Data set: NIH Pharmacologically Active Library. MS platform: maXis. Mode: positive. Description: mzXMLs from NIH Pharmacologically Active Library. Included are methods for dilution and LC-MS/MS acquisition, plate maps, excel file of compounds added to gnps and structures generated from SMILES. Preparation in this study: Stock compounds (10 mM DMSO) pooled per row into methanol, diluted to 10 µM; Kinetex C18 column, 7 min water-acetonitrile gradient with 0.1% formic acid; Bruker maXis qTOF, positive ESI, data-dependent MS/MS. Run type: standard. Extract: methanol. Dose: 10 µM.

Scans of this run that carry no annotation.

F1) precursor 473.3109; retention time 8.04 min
- 92.8789 | 225
- 139.9890 | 249
- 141.0153 | 283
- 141.0342 | 306
- 155.0276 | 237
- 158.0934 | 225
- 174.0876 | 237
- 175.1423 | 225
- 189.0664 | 266
- 191.1384 | 260
- 195.0881 | 254
- 208.8821 | 347
- 225.0332 | 301
- 233.8058 | 231
- 235.0583 | 491
- 247.2416 | 231
- 249.0635 | 942
- 250.0727 | 474
- 251.0477 | 289
- 259.0243 | 283
- 277.2904 | 243
- 284.7577 | 289
- 301.1355 | 283
- 302.0838 | 260
- 305.1294 | 1000
- 306.1254 | 462
- 307.1370 | 272
- 347.1730 | 231
- 361.1928 | 572
- 457.3412 | 225
- 470.3750 | 237
- 470.4700 | 237
- 471.3213 | 486
- 471.3504 | 682
- 471.3857 | 231
- 471.4419 | 249

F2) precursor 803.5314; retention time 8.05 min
- 108.0856 | 58
- 117.0893 | 64
- 133.0892 | 55
- 134.0577 | 62
- 137.0681 | 55
- 171.0144 | 67
- 189.0218 | 95
- 190.0177 | 67
- 221.1807 | 57
- 243.9358 | 56
- 292.1512 | 62
- 301.1349 | 252
- 349.1533 | 56
- 354.4095 | 54
- 374.1621 | 55
- 394.1618 | 58
- 397.7551 | 55
- 399.2401 | 71
- 413.2628 | 1000
- 414.2672 | 386
- 415.2734 | 109
- 447.4930 | 55
- 472.3080 | 72
- 485.3561 | 56
- 525.3998 | 56
- 537.3907 | 72
- 547.3716 | 66
- 563.8547 | 56
- 574.3721 | 54
- 617.3739 | 60
- 617.8834 | 55
- 618.3684 | 58
- 661.9637 | 57
- 800.2893 | 55
- 801.2309 | 66
- 801.5070 | 84

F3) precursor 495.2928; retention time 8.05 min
- 121.0573 | 346
- 149.0254 | 383
- 150.1208 | 374
- 152.8991 | 365
- 159.1290 | 439
- 180.8893 | 383
- 185.1193 | 421
- 200.1388 | 448
- 201.0381 | 421
- 232.1779 | 318
- 241.9163 | 346
- 252.8127 | 346
- 262.8638 | 514
- 274.0392 | 421
- 277.2774 | 393
- 290.7920 | 813
- 296.8170 | 598
- 313.1773 | 318
- 318.7964 | 374
- 319.7987 | 336
- 332.2075 | 308
- 337.8031 | 318
- 338.8246 | 346
- 346.1250 | 402
- 380.3126 | 402
- 393.3363 | 308
- 394.2961 | 374
- 407.3462 | 318
- 418.0327 | 421
- 448.2555 | 393
- 455.3630 | 430
- 493.2194 | 421
- 493.2892 | 430
- 493.3174 | 346
- 493.3652 | 365
- 495.2902 | 1000

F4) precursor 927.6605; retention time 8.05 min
- 199.1629 | 48
- 226.9667 | 60
- 263.2221 | 77
- 266.1462 | 48
- 281.0690 | 58
- 282.0576 | 46
- 312.2868 | 51
- 340.9271 | 50
- 351.0414 | 50
- 355.0607 | 46
- 370.2147 | 53
- 379.9168 | 53
- 386.2786 | 67
- 387.2415 | 50
- 393.1350 | 46
- 410.3122 | 59
- 413.2644 | 151
- 414.2820 | 46
- 424.3684 | 62
- 469.9229 | 53
- 481.2933 | 57
- 486.6638 | 46
- 502.5547 | 58
- 518.1436 | 53
- 527.2629 | 60
- 528.5616 | 53
- 537.3950 | 1000
- 538.3997 | 528
- 539.3989 | 135
- 540.3959 | 81
- 553.3455 | 67
- 654.4471 | 58
- 685.4327 | 50
- 924.0111 | 65
- 925.9473 | 58
- 926.0199 | 62

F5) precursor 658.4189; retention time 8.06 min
- 117.0656 | 141
- 131.0535 | 180
- 145.0576 | 138
- 199.1379 | 203
- 220.1695 | 174
- 220.9765 | 161
- 228.1379 | 244
- 247.1226 | 187
- 247.1545 | 132
- 248.1631 | 164
- 259.1017 | 132
- 265.1503 | 177
- 274.1512 | 132
- 289.1016 | 135
- 291.1960 | 177
- 292.1533 | 447
- 292.9649 | 158
- 374.1775 | 132
- 393.2889 | 145
- 436.1803 | 148
- 437.3575 | 141
- 444.1729 | 170
- 450.8973 | 154
- 451.2905 | 158
- 503.3538 | 132
- 537.4626 | 148
- 544.4900 | 145
- 551.3082 | 260
- 575.4172 | 154
- 598.4150 | 379
- 602.4457 | 154
- 654.9411 | 138
- 655.4132 | 232
- 656.3018 | 141
- 656.5753 | 177
- 658.4270 | 1000

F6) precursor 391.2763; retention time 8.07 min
- 100.1359 | 39
- 104.9385 | 216
- 119.8883 | 193
- 121.0269 | 305
- 122.0996 | 174
- 149.0240 | 1000
- 149.1224 | 158
- 149.8915 | 54
- 150.0284 | 189
- 151.0292 | 174
- 151.1442 | 170
- 163.0824 | 205
- 184.8907 | 216
- 204.9598 | 205
- 207.0423 | 189
- 233.1126 | 112
- 240.1360 | 81
- 241.0870 | 158
- 246.1195 | 151
- 273.2289 | 120
- 279.1487 | 139
- 280.0018 | 85
- 285.0569 | 135
- 295.1831 | 131
- 309.1987 | 158
- 343.1795 | 158
- 361.1631 | 127
- 374.0114 | 100
- 389.1900 | 143
- 389.2476 | 104
- 389.2921 | 104
- 391.2788 | 135

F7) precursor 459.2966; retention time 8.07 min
- 95.0458 | 61
- 104.0474 | 37
- 106.0712 | 37
- 107.0801 | 38
- 109.0956 | 37
- 119.0898 | 37
- 131.0487 | 36
- 138.9947 | 39
- 141.0078 | 124
- 145.0382 | 38
- 147.1150 | 196
- 159.0169 | 78
- 160.9063 | 37
- 168.8827 | 42
- 215.0837 | 62
- 227.1193 | 50
- 235.0504 | 1000
- 236.0535 | 250
- 237.0572 | 56
- 245.0936 | 40
- 282.0973 | 40
- 283.2585 | 47
- 284.2073 | 36
- 284.8452 | 43
- 291.1143 | 728
- 292.1127 | 134
- 293.1198 | 85
- 346.8766 | 40
- 347.1764 | 478
- 348.0936 | 45
- 348.1784 | 198
- 349.1879 | 124
- 403.2322 | 61
- 457.2544 | 54
- 457.3088 | 99
- 457.3441 | 113

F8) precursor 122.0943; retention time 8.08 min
- 70.0813 | 291
- 88.9750 | 291
- 106.0646 | 769
- 107.0059 | 419
- 107.0698 | 1000
- 108.0710 | 453
- 120.0758 | 291
- 122.0940 | 453

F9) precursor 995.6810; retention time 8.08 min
- 113.8425 | 23
- 117.0891 | 32
- 231.7471 | 22
- 330.2801 | 22
- 331.2765 | 30
- 481.2804 | 116
- 482.2885 | 32
- 535.4922 | 27
- 536.8828 | 33
- 537.3929 | 1000
- 538.3959 | 586
- 539.3922 | 145
- 540.3938 | 41
- 541.4377 | 31
- 993.2845 | 21

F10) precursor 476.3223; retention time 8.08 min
- 95.0497 | 54
- 109.1018 | 20
- 131.0884 | 25
- 147.1156 | 64
- 148.1198 | 29
- 152.0607 | 24
- 157.0965 | 22
- 158.1035 | 22
- 159.0185 | 36
- 184.1412 | 21
- 187.0549 | 23
- 235.0507 | 846
- 236.0536 | 125
- 237.0471 | 38
- 253.0697 | 22
- 266.2465 | 22
- 269.0273 | 23
- 289.1444 | 23
- 291.1136 | 811
- 291.1854 | 24
- 292.1143 | 148
- 293.1190 | 38
- 332.7368 | 22
- 333.2054 | 23
- 347.0583 | 21
- 347.1755 | 1000
- 348.1803 | 296
- 403.2373 | 61
- 404.2354 | 43
- 445.1418 | 24
- 473.3253 | 21
- 474.3407 | 28

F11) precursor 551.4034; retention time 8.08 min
- 45.9697 | 293
- 93.0593 | 250
- 94.0644 | 446
- 95.0645 | 310
- 109.0977 | 250
- 135.1151 | 239
- 149.1248 | 288
- 151.1208 | 228
- 175.1108 | 283
- 184.8862 | 255
- 192.1360 | 326
- 199.1121 | 212
- 203.1033 | 342
- 219.1721 | 239
- 248.1260 | 293
- 281.3022 | 234
- 298.3485 | 462
- 303.9910 | 293
- 305.2912 | 293
- 311.2847 | 342
- 324.2881 | 239
- 370.2295 | 375
- 384.2504 | 277
- 391.2700 | 228
- 392.9135 | 217
- 443.2768 | 283
- 444.2664 | 337
- 458.2893 | 245
- 481.2269 | 234
- 481.2844 | 1000
- 482.2971 | 766
- 503.1895 | 228
- 519.0857 | 255
- 532.4072 | 217
- 542.2993 | 234
- 549.3162 | 228

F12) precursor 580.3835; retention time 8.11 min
- 47.0692 | 33
- 63.8844 | 27
- 66.9022 | 37
- 73.8890 | 32
- 97.1232 | 35
- 107.0732 | 51
- 117.9671 | 38
- 122.0641 | 28
- 122.0957 | 1000
- 123.0491 | 27
- 123.0927 | 205
- 124.0861 | 630
- 125.0864 | 28
- 163.1174 | 33
- 196.1262 | 29
- 235.0434 | 28
- 242.9520 | 34
- 261.0267 | 30
- 291.1121 | 46
- 347.1740 | 90
- 349.1780 | 28
- 353.0718 | 29
- 364.0694 | 28
- 389.2166 | 30
- 410.1575 | 27
- 411.2102 | 29
- 466.2147 | 30
- 578.8531 | 28
- 580.3770 | 28

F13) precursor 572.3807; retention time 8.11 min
- 108.0873 | 123
- 112.0780 | 121
- 114.0902 | 1000
- 117.0738 | 99
- 117.0888 | 101
- 118.0838 | 103
- 147.1187 | 199
- 149.1367 | 96
- 157.1012 | 121
- 178.0488 | 99
- 179.1288 | 121
- 195.1240 | 108
- 214.2229 | 96
- 230.1102 | 101
- 231.1863 | 123
- 235.0491 | 236
- 236.0630 | 121
- 251.0430 | 113
- 263.0371 | 111
- 288.1225 | 96
- 291.1110 | 227
- 292.1093 | 96
- 292.1706 | 99
- 331.2311 | 121
- 338.2520 | 108
- 347.1697 | 261
- 348.1869 | 99
- 350.1830 | 123
- 403.2455 | 106
- 425.2324 | 106
- 460.2802 | 126
- 461.2928 | 111
- 512.3632 | 138
- 527.4117 | 106
- 527.5169 | 101
- 552.5759 | 111

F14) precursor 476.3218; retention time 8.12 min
- 61.9457 | 31
- 65.0382 | 29
- 91.0521 | 30
- 95.9713 | 31
- 121.0985 | 29
- 129.9003 | 31
- 132.0941 | 52
- 133.0268 | 34
- 147.1155 | 102
- 159.0159 | 50
- 213.1871 | 33
- 213.7833 | 29
- 214.8323 | 31
- 229.7571 | 32
- 235.0496 | 1000
- 235.1496 | 32
- 236.0527 | 169
- 237.0641 | 29
- 250.1542 | 34
- 253.0651 | 33
- 290.7130 | 30
- 291.1118 | 832
- 292.1150 | 227
- 292.8651 | 31
- 293.1215 | 61
- 309.1316 | 45
- 325.6833 | 31
- 340.3749 | 37
- 347.0465 | 33
- 347.1744 | 940
- 348.1775 | 329
- 349.1684 | 43
- 349.1922 | 76
- 403.2347 | 120
- 404.2381 | 38
- 423.3875 | 32

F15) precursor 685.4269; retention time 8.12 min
- 84.1201 | 10
- 100.1138 | 11
- 108.0873 | 10
- 120.0232 | 12
- 158.9628 | 10
- 170.0821 | 11
- 212.1277 | 10
- 216.8760 | 10
- 225.1931 | 17
- 227.1530 | 11
- 227.1998 | 11
- 229.1270 | 11
- 271.1825 | 10
- 291.1125 | 10
- 342.6960 | 10
- 408.2773 | 10
- 413.1541 | 12
- 434.9285 | 10
- 472.9334 | 12
- 474.9830 | 11
- 481.2806 | 16
- 496.2828 | 11
- 497.2395 | 15
- 497.2781 | 27
- 502.5887 | 12
- 530.1077 | 11
- 545.9707 | 10
- 553.3224 | 11
- 582.5032 | 12
- 609.3837 | 15
- 619.9908 | 10
- 630.3771 | 12
- 671.1753 | 10
- 683.4342 | 16
- 683.8370 | 10
- 685.4297 | 1000

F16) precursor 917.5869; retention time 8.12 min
- 117.9822 | 100
- 147.1188 | 126
- 158.1457 | 106
- 158.9653 | 96
- 235.0523 | 236
- 236.0570 | 196
- 254.8445 | 102
- 256.1661 | 151
- 256.1997 | 143
- 291.1126 | 548
- 292.1159 | 141
- 292.2183 | 126
- 301.9196 | 106
- 331.2239 | 100
- 347.1750 | 1000
- 348.1827 | 375
- 349.1878 | 98
- 351.9993 | 118
- 403.2342 | 466
- 404.2285 | 181
- 433.9743 | 108
- 449.8314 | 98
- 459.2999 | 240
- 460.3110 | 157
- 462.2168 | 126
- 462.3849 | 143
- 481.2795 | 128
- 491.9145 | 106
- 496.8268 | 104
- 545.9543 | 139
- 565.9523 | 208
- 677.9728 | 242
- 689.3915 | 102
- 778.5118 | 98
- 789.9818 | 185
- 854.9233 | 108

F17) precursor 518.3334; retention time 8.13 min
- 147.1181 | 25
- 216.1910 | 21
- 235.0508 | 232
- 236.0554 | 38
- 259.8158 | 23
- 291.1137 | 180
- 292.1124 | 26
- 347.1760 | 367
- 347.3210 | 32
- 348.1745 | 64
- 349.1751 | 21
- 403.2514 | 34
- 460.2804 | 20
- 481.2807 | 1000
- 482.2739 | 52
- 515.4153 | 24
- 516.4352 | 25

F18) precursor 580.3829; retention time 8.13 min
- 62.0774 | 71
- 93.0707 | 61
- 94.0622 | 64
- 98.8927 | 69
- 107.0745 | 67
- 111.0436 | 68
- 122.0950 | 1000
- 123.0931 | 113
- 124.0852 | 475
- 125.0877 | 64
- 135.1125 | 61
- 139.1353 | 68
- 147.1212 | 80
- 211.0018 | 71
- 239.1311 | 90
- 240.9629 | 106
- 241.0432 | 64
- 251.0459 | 68
- 349.7697 | 64
- 353.0915 | 135
- 359.8737 | 65
- 362.2564 | 76
- 386.2009 | 72
- 400.2296 | 72
- 409.1500 | 76
- 465.2103 | 137
- 466.2201 | 120
- 467.2327 | 83
- 481.2803 | 137
- 482.2790 | 65
- 518.4500 | 67
- 521.2812 | 78
- 531.3228 | 76
- 557.2930 | 65
- 578.3544 | 72
- 578.8533 | 68

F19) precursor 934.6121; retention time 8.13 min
- 192.1301 | 59
- 199.9186 | 40
- 215.0978 | 42
- 251.0711 | 40
- 256.1904 | 39
- 258.1246 | 43
- 270.2182 | 39
- 272.1978 | 45
- 272.2980 | 41
- 272.9948 | 40
- 273.2053 | 45
- 274.1729 | 53
- 277.2271 | 40
- 291.1099 | 40
- 331.0754 | 40
- 341.7055 | 41
- 347.1700 | 62
- 380.2686 | 47
- 403.2333 | 96
- 404.2459 | 68
- 407.0275 | 41
- 414.4983 | 40
- 432.4456 | 53
- 459.3055 | 137
- 460.3190 | 66
- 477.2501 | 43
- 481.1715 | 44
- 481.2813 | 1000
- 482.2761 | 114
- 551.3069 | 41
- 599.3308 | 40
- 600.3234 | 40
- 685.4368 | 40
- 710.2366 | 45
- 915.6342 | 62
- 931.5885 | 44

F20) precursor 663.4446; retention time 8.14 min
- 132.8595 | 29
- 147.1111 | 72
- 155.8118 | 27
- 177.1278 | 28
- 251.0459 | 54
- 276.2342 | 26
- 276.2672 | 27
- 276.8200 | 27
- 307.1178 | 44
- 327.0755 | 231
- 328.0761 | 42
- 363.1723 | 53
- 383.1402 | 352
- 384.0672 | 26
- 384.1422 | 137
- 438.8856 | 26
- 439.2012 | 502
- 440.0956 | 40
- 440.2034 | 179
- 441.2065 | 36
- 495.2632 | 1000
- 496.1312 | 26
- 496.2663 | 258
- 497.2667 | 146
- 498.2633 | 27
- 551.3274 | 408
- 552.2307 | 29
- 552.3312 | 185
- 553.3365 | 48
- 607.3885 | 136
- 608.3903 | 80
- 609.3951 | 37
- 633.4701 | 27
- 661.4458 | 37
- 661.4798 | 57
- 663.4428 | 67

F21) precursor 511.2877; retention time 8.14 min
- 108.0730 | 109
- 109.1017 | 126
- 121.0975 | 102
- 123.1133 | 92
- 133.0844 | 124
- 147.1214 | 134
- 170.0304 | 134
- 182.8995 | 97
- 185.1189 | 114
- 217.1962 | 92
- 237.1288 | 99
- 242.1263 | 124
- 274.8102 | 89
- 275.7844 | 106
- 283.2684 | 134
- 287.1676 | 114
- 296.8129 | 89
- 299.1803 | 97
- 312.7999 | 89
- 336.8008 | 109
- 343.1424 | 102
- 345.1733 | 109
- 347.6888 | 166
- 352.2351 | 99
- 371.0684 | 89
- 374.9780 | 97
- 375.3134 | 124
- 455.3706 | 99
- 500.5077 | 97
- 508.2958 | 92
- 508.3514 | 92
- 509.3402 | 124
- 509.3931 | 153
- 509.5565 | 111
- 511.2923 | 1000

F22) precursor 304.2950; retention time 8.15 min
- 87.0442 | 115
- 91.0484 | 111
- 91.0807 | 122
- 120.0757 | 153
- 121.0987 | 172
- 142.0786 | 130
- 145.0809 | 141
- 149.0980 | 137
- 151.0169 | 122
- 161.1209 | 76
- 176.1367 | 168
- 180.0066 | 122
- 184.1047 | 156
- 186.1195 | 137
- 189.0829 | 137
- 209.1287 | 214
- 212.2345 | 1000
- 212.2701 | 31
- 213.2417 | 202
- 215.0135 | 42
- 216.9587 | 160
- 258.1313 | 130
- 271.1992 | 195
- 289.1577 | 115
- 302.1656 | 145

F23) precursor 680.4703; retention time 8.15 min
- 162.1280 | 49
- 185.1107 | 47
- 247.2072 | 49
- 251.0473 | 87
- 277.0817 | 103
- 295.2551 | 49
- 309.8639 | 48
- 311.2353 | 61
- 327.0791 | 118
- 363.1591 | 50
- 382.3096 | 50
- 383.1362 | 308
- 383.2028 | 51
- 384.1469 | 142
- 424.3142 | 50
- 439.2010 | 771
- 440.2060 | 314
- 441.2025 | 59
- 495.2608 | 1000
- 496.2684 | 339
- 497.2673 | 70
- 500.3385 | 75
- 545.8645 | 50
- 551.3237 | 483
- 552.3250 | 229
- 553.3370 | 73
- 575.8554 | 50
- 607.3840 | 632
- 608.3888 | 278
- 609.3920 | 94
- 617.4320 | 52
- 660.5753 | 48
- 663.4509 | 219
- 664.4461 | 70
- 677.4081 | 53
- 678.4296 | 49

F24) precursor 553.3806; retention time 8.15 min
- 117.9586 | 363
- 135.1196 | 329
- 140.1445 | 308
- 145.1028 | 253
- 157.1164 | 288
- 167.9346 | 308
- 187.1446 | 274
- 205.1221 | 247
- 215.0864 | 343
- 239.8676 | 336
- 259.2550 | 336
- 264.2171 | 322
- 279.1962 | 247
- 286.2139 | 294
- 298.3305 | 240
- 298.3580 | 384
- 300.1105 | 267
- 313.1781 | 973
- 313.2119 | 315
- 314.1833 | 253
- 315.1780 | 294
- 355.2149 | 301
- 403.2301 | 336
- 429.3763 | 288
- 431.8380 | 301
- 463.3093 | 240
- 511.2932 | 438
- 511.3958 | 260
- 521.3325 | 260
- 539.5815 | 301
- 550.6287 | 507
- 550.6929 | 370
- 551.0198 | 397
- 551.3611 | 1000
- 551.4023 | 1000
- 551.6221 | 377

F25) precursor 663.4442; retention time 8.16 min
- 115.0819 | 21
- 147.1176 | 72
- 217.2347 | 21
- 251.0463 | 90
- 252.0504 | 30
- 299.1876 | 20
- 300.7527 | 21
- 307.1073 | 81
- 327.0763 | 161
- 328.0831 | 54
- 363.1631 | 31
- 367.1990 | 22
- 383.1386 | 471
- 384.1410 | 134
- 385.1434 | 24
- 413.1957 | 20
- 436.8204 | 21
- 439.2010 | 666
- 440.2043 | 197
- 441.2091 | 77
- 456.8293 | 21
- 495.2652 | 1000
- 496.2657 | 363
- 497.2663 | 85
- 520.8925 | 22
- 551.3263 | 520
- 552.3303 | 249
- 553.3292 | 36
- 607.3897 | 110
- 608.3912 | 174
- 609.3974 | 21
- 660.4842 | 28
- 661.4426 | 39
- 663.4527 | 56

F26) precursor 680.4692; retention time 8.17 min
- 178.1105 | 44
- 251.0439 | 68
- 307.1082 | 56
- 308.1184 | 87
- 327.0766 | 198
- 337.2837 | 45
- 362.8676 | 45
- 363.1740 | 55
- 372.1971 | 52
- 383.1395 | 332
- 384.1449 | 147
- 439.2020 | 788
- 440.2054 | 201
- 495.1508 | 71
- 495.2618 | 1000
- 496.2681 | 339
- 497.2726 | 104
- 505.7767 | 56
- 551.3274 | 865
- 552.3258 | 579
- 553.3416 | 115
- 554.3304 | 64
- 570.1531 | 45
- 598.9086 | 51
- 607.3885 | 627
- 608.3943 | 419
- 609.3970 | 100
- 629.5795 | 59
- 629.7294 | 56
- 663.4517 | 221
- 664.4476 | 132
- 665.4636 | 55
- 667.2382 | 71
- 669.5281 | 48
- 677.4474 | 57
- 677.5049 | 55

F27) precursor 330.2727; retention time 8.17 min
- 65.9436 | 51
- 71.0713 | 53
- 119.1116 | 58
- 130.1390 | 68
- 134.0945 | 59
- 135.1268 | 53
- 141.0321 | 58
- 146.0685 | 52
- 148.0211 | 59
- 174.0943 | 69
- 189.1516 | 53
- 197.1120 | 58
- 202.1243 | 63
- 220.9705 | 71
- 230.1534 | 124
- 240.2670 | 118
- 244.1702 | 94
- 245.1661 | 84
- 256.3090 | 53
- 258.1905 | 54
- 259.2073 | 65
- 260.1953 | 59
- 270.1910 | 54
- 273.1962 | 92
- 282.1443 | 59
- 291.1789 | 54
- 296.8133 | 52
- 298.2088 | 83
- 298.3378 | 70
- 300.2288 | 306
- 303.0109 | 52
- 310.1552 | 64
- 314.0848 | 53
- 314.2470 | 1000
- 315.2499 | 337
- 316.2488 | 58

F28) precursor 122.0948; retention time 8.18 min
- 46.9179 | 222
- 94.0547 | 567
- 106.0652 | 1000
- 106.1081 | 111
- 107.0702 | 578
- 108.0649 | 100
- 122.0983 | 889

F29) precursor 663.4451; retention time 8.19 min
- 147.1163 | 68
- 251.0452 | 49
- 307.1083 | 118
- 308.1050 | 23
- 327.0759 | 304
- 328.0804 | 82
- 363.1647 | 27
- 383.1397 | 587
- 384.1411 | 135
- 385.1469 | 25
- 439.2027 | 832
- 440.2072 | 255
- 441.2055 | 39
- 495.2641 | 1000
- 496.2661 | 352
- 497.2711 | 60
- 498.2847 | 22
- 551.3277 | 497
- 552.3322 | 211
- 553.3356 | 28
- 607.3879 | 227
- 608.3972 | 98
- 609.3906 | 21
- 663.4543 | 44

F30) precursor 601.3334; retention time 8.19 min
- 119.0834 | 23
- 126.0214 | 23
- 129.9824 | 24
- 138.0438 | 22
- 173.1359 | 30
- 201.0098 | 25
- 213.8655 | 24
- 214.1392 | 19
- 235.0130 | 27
- 235.0476 | 22
- 282.7398 | 31
- 299.9667 | 21
- 309.1234 | 22
- 310.1658 | 22
- 326.0148 | 21
- 330.0921 | 20
- 398.2066 | 24
- 400.2268 | 27
- 407.3099 | 24
- 410.8364 | 24
- 457.0039 | 27
- 466.8040 | 26
- 495.3034 | 22
- 495.3875 | 22
- 497.6717 | 20
- 501.3015 | 20
- 517.3658 | 27
- 543.2690 | 20
- 557.4921 | 25
- 560.9186 | 22
- 561.1826 | 25
- 563.4765 | 20
- 586.3690 | 28
- 593.8876 | 22
- 599.3108 | 44
- 601.3420 | 1000

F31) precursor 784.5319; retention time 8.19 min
- 89.0721 | 23
- 89.9201 | 26
- 94.0678 | 30
- 101.0603 | 24
- 107.0724 | 51
- 113.1513 | 25
- 120.0541 | 23
- 120.1283 | 23
- 121.8997 | 26
- 122.0965 | 1000
- 122.8729 | 23
- 123.0945 | 143
- 124.0870 | 172
- 125.0888 | 32
- 294.7117 | 24
- 313.8398 | 25
- 383.1361 | 40
- 434.7555 | 23
- 439.2032 | 74
- 440.2062 | 41
- 443.6779 | 24
- 493.9754 | 24
- 495.2628 | 106
- 496.2685 | 31
- 551.3275 | 145
- 552.3314 | 46
- 607.3898 | 77
- 608.3904 | 59
- 663.4497 | 45
- 685.4087 | 27
- 781.7720 | 22
- 781.9891 | 24

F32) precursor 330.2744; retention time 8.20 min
- 106.0651 | 85
- 107.0905 | 83
- 142.9009 | 81
- 150.0915 | 67
- 157.0967 | 65
- 167.1363 | 71
- 182.0932 | 62
- 188.1019 | 56
- 189.1024 | 65
- 189.1516 | 102
- 196.1129 | 91
- 202.1091 | 81
- 215.1306 | 71
- 225.0635 | 67
- 230.1572 | 123
- 231.1568 | 56
- 232.1687 | 73
- 233.1584 | 73
- 240.2693 | 83
- 245.1782 | 77
- 246.1916 | 92
- 250.1329 | 69
- 254.8612 | 83
- 256.2485 | 60
- 271.8786 | 77
- 278.1069 | 129
- 287.2255 | 58
- 299.2256 | 62
- 300.2352 | 210
- 314.2445 | 370
- 315.1846 | 60
- 315.2577 | 297
- 316.2532 | 118
- 317.0000 | 71
- 317.2658 | 87
- 330.2777 | 1000

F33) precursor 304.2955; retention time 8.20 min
- 91.0540 | 479
- 123.0760 | 207
- 125.0580 | 237
- 136.1236 | 237
- 137.0913 | 243
- 142.0765 | 243
- 203.8815 | 231
- 212.2364 | 1000
- 212.9408 | 77
- 213.2351 | 254
- 243.2120 | 189
- 246.1198 | 325
- 268.1501 | 302
- 272.1347 | 118
- 302.2458 | 266
- 302.2856 | 278

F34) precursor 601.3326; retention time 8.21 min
- 47.0653 | 52
- 111.1153 | 56
- 124.0827 | 45
- 131.0785 | 64
- 190.9049 | 50
- 225.1590 | 66
- 240.9728 | 70
- 258.2181 | 48
- 287.2693 | 42
- 288.1978 | 42
- 295.2552 | 55
- 301.2741 | 48
- 359.1690 | 43
- 363.1558 | 65
- 435.3532 | 48
- 436.9785 | 47
- 447.2949 | 51
- 468.3921 | 50
- 480.7582 | 47
- 487.1202 | 57
- 487.2828 | 55
- 491.3113 | 50
- 509.2563 | 57
- 537.3792 | 56
- 539.4067 | 54
- 544.5455 | 48
- 545.4004 | 56
- 546.3863 | 62
- 549.5499 | 55
- 556.3364 | 46
- 586.9232 | 51
- 592.8402 | 55
- 599.3311 | 77
- 599.3861 | 61
- 599.5389 | 46
- 601.3408 | 1000

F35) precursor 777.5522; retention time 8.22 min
- 111.0566 | 157
- 114.0921 | 282
- 117.0871 | 141
- 118.0907 | 179
- 244.1502 | 188
- 298.8434 | 138
- 308.1150 | 138
- 328.0196 | 201
- 346.2211 | 132
- 383.1423 | 226
- 387.2295 | 132
- 439.1998 | 442
- 444.3027 | 138
- 473.9698 | 179
- 495.2635 | 1000
- 496.2622 | 455
- 496.3070 | 219
- 503.3314 | 160
- 551.3261 | 417
- 552.3287 | 404
- 607.3708 | 376
- 607.4013 | 953
- 607.6006 | 163
- 608.3846 | 157
- 609.3944 | 223
- 625.9490 | 157
- 654.5944 | 132
- 663.4513 | 216
- 664.4427 | 166
- 691.4279 | 132
- 693.4548 | 147
- 717.5031 | 219
- 726.8367 | 135
- 766.5314 | 150
- 772.5388 | 150
- 774.8142 | 147

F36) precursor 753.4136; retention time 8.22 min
- 94.0646 | 394
- 95.0651 | 59
- 146.9117 | 58
- 209.1270 | 55
- 213.8043 | 73
- 389.2610 | 74
- 419.7394 | 59
- 421.8053 | 74
- 427.3049 | 57
- 441.3039 | 63
- 475.6526 | 86
- 565.3773 | 63
- 648.2798 | 59
- 685.4335 | 1000
- 686.1572 | 63
- 686.4391 | 403
- 687.4246 | 84
- 691.4194 | 71
- 692.4208 | 76
- 692.9037 | 69
- 693.3377 | 88
- 703.4000 | 58
- 709.3301 | 61
- 709.3837 | 70
- 710.3851 | 119
- 711.3738 | 195
- 720.3849 | 65
- 749.5381 | 90
- 749.8433 | 59
- 749.9820 | 73
- 750.4885 | 74
- 751.0192 | 65
- 751.1683 | 65
- 751.4919 | 101
- 751.5421 | 63
- 751.7521 | 80

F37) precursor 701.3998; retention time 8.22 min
- 149.0642 | 537
- 161.1287 | 549
- 185.8918 | 573
- 221.0829 | 512
- 227.0175 | 476
- 239.0979 | 524
- 244.1449 | 500
- 244.1540 | 622
- 266.9963 | 1000
- 284.9966 | 537
- 285.0168 | 524
- 293.0976 | 500
- 299.0591 | 988
- 343.0176 | 500
- 344.9668 | 573
- 355.0654 | 622
- 356.0727 | 866
- 357.0672 | 744
- 359.0060 | 500
- 359.0315 | 744
- 360.0031 | 463
- 369.1965 | 598
- 373.0770 | 512
- 429.1048 | 695
- 485.2331 | 659
- 591.2952 | 512
- 629.3349 | 488
- 631.3187 | 524
- 645.3621 | 792
- 680.8027 | 512
- 682.7828 | 744
- 683.4070 | 500
- 697.8068 | 585
- 698.6431 | 500
- 699.4615 | 683
- 701.4047 | 988

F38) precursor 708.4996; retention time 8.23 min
- 184.0834 | 243
- 184.8890 | 252
- 283.0478 | 267
- 306.1616 | 262
- 310.1307 | 195
- 364.1275 | 209
- 375.2381 | 229
- 380.2464 | 305
- 384.1766 | 238
- 439.2032 | 733
- 440.1955 | 367
- 495.2645 | 1000
- 496.2594 | 381
- 536.3000 | 214
- 540.3732 | 224
- 550.7964 | 252
- 551.3282 | 667
- 552.3374 | 733
- 569.3645 | 224
- 576.3723 | 224
- 607.3793 | 833
- 607.5467 | 224
- 608.3893 | 343
- 620.3742 | 214
- 629.2250 | 209
- 647.4213 | 200
- 670.4658 | 200
- 687.4805 | 209
- 705.4145 | 238
- 705.4678 | 219
- 705.5131 | 433
- 705.8057 | 233
- 705.9485 | 219
- 706.4535 | 586
- 706.4933 | 267
- 706.9325 | 214

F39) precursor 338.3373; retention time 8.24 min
- 93.0683 | 420
- 94.0780 | 212
- 95.0870 | 412
- 96.0823 | 263
- 97.0636 | 518
- 97.0985 | 514
- 98.0659 | 204
- 100.0721 | 325
- 100.1141 | 224
- 107.0897 | 227
- 111.0806 | 529
- 111.1154 | 561
- 114.0909 | 816
- 121.1003 | 1000
- 125.0959 | 235
- 125.1337 | 224
- 128.1366 | 220
- 133.0984 | 200
- 135.1159 | 984
- 138.1315 | 216
- 142.1200 | 224
- 142.1651 | 208
- 149.1301 | 482
- 152.1371 | 298
- 156.1800 | 208
- 163.1462 | 286
- 180.1699 | 298
- 184.1708 | 325
- 198.1849 | 302
- 247.2641 | 212
- 249.2618 | 200
- 254.2815 | 267
- 268.2610 | 220
- 296.3335 | 365
- 320.3405 | 314
- 321.3204 | 459

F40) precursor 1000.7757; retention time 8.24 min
- 383.1374 | 42
- 439.2005 | 342
- 440.2055 | 125
- 441.2131 | 33
- 495.2654 | 1000
- 496.2693 | 359
- 497.2711 | 91
- 551.3272 | 940
- 552.3311 | 312
- 553.3330 | 104
- 607.3910 | 832
- 608.3920 | 343
- 609.3940 | 133
- 663.4521 | 758
- 664.4565 | 417
- 665.4602 | 65
- 666.4633 | 28
